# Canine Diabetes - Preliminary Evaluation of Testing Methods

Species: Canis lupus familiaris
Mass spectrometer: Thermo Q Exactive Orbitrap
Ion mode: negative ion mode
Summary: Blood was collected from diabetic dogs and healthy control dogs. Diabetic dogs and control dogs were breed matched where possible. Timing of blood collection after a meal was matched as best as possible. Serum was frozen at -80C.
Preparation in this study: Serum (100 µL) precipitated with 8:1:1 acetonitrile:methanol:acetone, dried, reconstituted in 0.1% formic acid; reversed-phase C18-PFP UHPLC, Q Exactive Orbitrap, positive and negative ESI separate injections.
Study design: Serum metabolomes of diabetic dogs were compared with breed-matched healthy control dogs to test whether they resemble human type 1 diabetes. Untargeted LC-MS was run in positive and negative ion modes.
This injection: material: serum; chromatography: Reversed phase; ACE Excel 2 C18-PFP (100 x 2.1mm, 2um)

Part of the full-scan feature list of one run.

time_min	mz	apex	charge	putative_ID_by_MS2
1.81	128.035	2.3e7	1
1.81	167.021	9.2e6	1
1.81	257.016	1.7e6	1
1.81	196.023	7.3e5	1	C6H7NNaO5-
1.81	264.988	6.5e5	1
1.83	292.079	7.2e5	1
1.84	130.051	1.3e6	1	C5H8NO3-
1.87	89.024	7.5e5	-
1.90	191.020	4.4e6	1
1.99	153.067	1.3e6	1
2.00	135.031	2.6e6	1	C5H3N4O-
2.03	117.019	1.3e6	1	C4H5O4-
2.03	161.009	6.1e5	1	C5H5O6-
2.07	139.007	3.0e6	-
2.11	103.040	3.8e6	1
2.11	171.027	5.2e5	1
2.13	184.000	5.3e5	-
2.15	302.099	2.7e6	1
2.15	256.094	1.5e6	1
2.15	346.089	1.4e6	1
2.15	292.070	5.1e5	1
2.22	130.051	2.0e6	1
2.28	117.019	1.2e7	1	C4H5O4-
2.28	121.033	6.5e5	-
2.32	103.040	1.7e7	1	C4H7O3-
2.32	171.027	9.2e5	1	C5H8NaO5-
2.32	147.030	4.6e5	-
2.33	332.073	8.4e5	1
2.33	242.078	8.2e5	1
2.33	288.084	7.3e5	1
2.47	151.026	3.7e6	1
2.48	220.939	2.8e6	1
2.49	189.040	2.2e6	1
2.53	233.012	4.9e5	1	C8H9O6S-
2.63	188.002	7.0e5	1	C6H6NO4S-
2.84	167.046	4.7e5	1
2.90	137.036	4.6e5	1	C6H5N2O2-
2.98	161.046	5.5e5	1
3.03	167.035	1.4e6	1
3.13	88.988	5.6e7	1
3.38	116.983	7.1e6	1	C3HO5-
3.38	180.067	2.9e6	1
3.38	118.999	9.8e5	1	C3H3O5-
3.38	248.054	6.4e5	1	C10H11NNaO5-
3.65	306.926	1.2e6	-
4.00	187.979	2.9e6	-
4.00	197.808	6.3e5	-
4.00	109.029	5.5e5	-
4.00	79.957	5.2e5	-
4.00	195.811	4.9e5	-
4.03	188.986	6.3e7	1
4.03	400.962	1.3e6	1
4.03	424.038	8.2e5	-
4.03	378.980	6.0e5	1
4.04	300.963	1.5e6	1
4.04	256.974	1.0e6	1
4.04	204.981	5.5e5	1
4.07	117.056	7.7e5	1	C5H9O3-
4.60	90.992	4.8e5	-
4.77	218.946	4.7e5	-
4.85	262.936	4.7e5	-
5.50	156.975	7.2e5	-
5.69	312.095	1.8e6	1
5.69	302.066	5.4e5	1
5.85	220.065	6.1e5	1
5.92	153.023	1.1e6	1	C4H9O4S-
5.96	117.056	7.5e6	1	C5H9O3-
6.10	267.073	1.2e7	1
6.10	357.069	2.0e6	1
6.10	335.061	8.2e5	1
6.10	303.050	6.5e5	1
6.20	85.004	1.3e6	-	C2HN2O2-
6.24	100.004	1.5e6	1
6.24	282.084	1.5e6	-
6.24	72.993	7.3e5	-
6.25	218.997	4.2e7	1	C7H7O6S-
6.25	164.072	5.1e6	1
6.25	286.984	9.7e5	1
6.25	330.974	9.6e5	1
6.25	232.059	8.9e5	1	C9H11NO2 [M-H+HCOONa]-
6.25	130.015	5.4e5	1	C4H4NO4-
6.26	460.983	9.5e5	1
6.26	217.989	7.7e5	-
6.36	300.084	2.6e6	1	C11H14N3O7-
6.40	210.077	6.6e5	-
6.49	207.077	1.1e6	1
6.49	253.083	5.2e5	1
6.49	246.073	5.2e5	-
6.49	190.051	4.9e5	1
6.56	88.004	7.7e5	-
6.63	218.103	8.3e5	1
6.75	144.067	7.1e5	1
6.80	218.997	7.6e6	1	C7H7O6S-
6.86	129.056	6.3e6	1
6.86	261.134	1.8e6	1	C12H21O6-
6.86	175.061	1.3e6	1
6.88	249.063	8.0e5	-	C10H9N4O4-
6.88	380.156	5.4e5	-
6.90	203.002	1.2e6	1
6.94	181.051	7.1e5	-
6.99	83.025	9.1e5	-
7.00	158.082	7.0e5	1
7.01	188.986	1.7e6	1	C6H5O5S-
7.04	145.051	2.1e6	1	C6H9O4-
7.08	208.062	1.9e6	1
7.10	158.082	1.3e6	-
7.17	204.981	1.5e6	1	C6H5O6S-
7.17	253.119	1.0e6	-
7.19	234.080	1.8e6	1	C9H16NO4S-
7.23	217.018	4.6e6	1	C8H9O5S-
7.23	313.057	6.3e5	-	C13H13O9-
7.30	132.868	6.2e5	-
7.32	134.865	6.0e5	-
7.33	259.130	7.4e5	-
7.36	172.991	4.5e7	1	C6H6O4S [M-H]-
7.36	240.979	9.6e5	1
7.36	368.972	6.7e5	1
7.36	93.034	5.0e5	1
7.36	162.839	4.5e5	-
7.37	212.002	5.3e5	1	C8H6NO4S-
7.40	211.061	6.2e5	1
7.42	129.056	1.1e7	1
7.42	261.134	1.1e6	1	C12H21O6-
7.42	238.018	1.1e6	1	C10H8NO4S-
7.42	175.061	1.0e6	1
7.42	131.071	5.8e5	1
7.42	197.043	5.7e5	1
7.42	96.960	5.3e5	-
7.47	181.051	9.4e6	1
7.47	249.038	7.0e5	-
7.50	174.956	3.4e6	-
7.51	227.104	7.0e5	-
7.53	234.974	5.6e5	-
7.54	261.007	1.2e6	1
7.54	245.990	7.5e5	-
7.57	174.056	8.3e5	-
7.57	246.992	5.8e5	1	C8H7O7S-
7.58	131.071	4.5e5	-
7.60	227.104	1.6e6	1
7.61	259.969	5.2e5	-
7.63	203.083	4.9e7	1
7.63	206.101	6.3e6	1
7.63	271.070	5.6e6	1	C12H12N2NaO4-
7.63	407.172	5.6e6	-
7.63	429.154	2.4e6	1
7.63	230.103	2.1e6	-	C10H16NO5-
7.63	410.191	1.4e6	-
7.63	274.089	8.1e5	1
7.63	432.173	7.3e5	-
7.63	333.041	6.7e5	1
7.63	249.088	6.4e5	-
7.63	491.125	6.3e5	-
7.63	261.041	5.3e5	-
7.64	312.073	9.1e5	1	C13H14NO8-
7.65	372.094	9.3e5	-
7.65	238.018	6.1e5	-
7.65	286.003	4.5e5	1
7.68	188.035	4.5e6	1	C10H6NO3-
7.68	144.045	4.8e5	-
7.74	212.002	4.6e6	1	C8H6NO4S-
7.74	172.098	7.7e5	1
7.80	203.002	3.3e6	1	C7H7O5S-
7.80	131.071	2.3e6	1	C6H11O3-
7.80	167.038	1.2e6	1
7.82	305.034	1.8e6	1
7.86	159.066	7.7e5	1
7.87	158.082	9.7e5	1
7.90	229.959	1.1e6	-	C7H4NO4S2-
7.91	206.046	1.1e7	1
7.91	173.046	2.9e6	1	C7H9O5-
7.91	137.024	1.3e6	-	C7H5O3-
7.91	274.033	6.6e5	-
7.94	261.007	6.9e6	1
7.94	282.989	7.2e5	1
7.99	131.071	1.8e7	1	C6H11O3-
7.99	199.059	1.2e6	1	C7H12NaO5-
7.99	261.088	5.1e5	1
8.03	275.023	4.8e6	1	Dihydro-ferulic acid sulfate, C10H12O7S [M-H]-
8.03	297.005	5.0e5	1
8.04	172.098	3.0e6	1
8.10	215.083	5.5e6	1
8.10	158.082	2.7e6	1	C7H12NO3-
8.10	218.101	9.1e5	-
8.10	283.070	8.0e5	1
8.10	203.002	6.9e5	1
8.15	215.002	1.0e6	1
8.16	201.077	1.8e6	1	C9H13O5-
8.17	165.019	1.2e6	1
8.23	212.002	6.1e7	1
8.23	172.098	1.6e7	1	C8H14NO3-
8.23	160.842	3.4e6	1
8.23	279.990	2.3e6	1
8.23	273.007	1.3e6	1
8.23	446.994	1.3e6	1
8.23	186.114	1.2e6	-	C9H16NO3-
8.23	164.836	9.3e5	-
8.23	240.085	8.1e5	-
8.23	341.960	6.2e5	1
8.23	79.957	5.9e5	-
8.23	130.087	4.6e5	-	C6H12NO2-
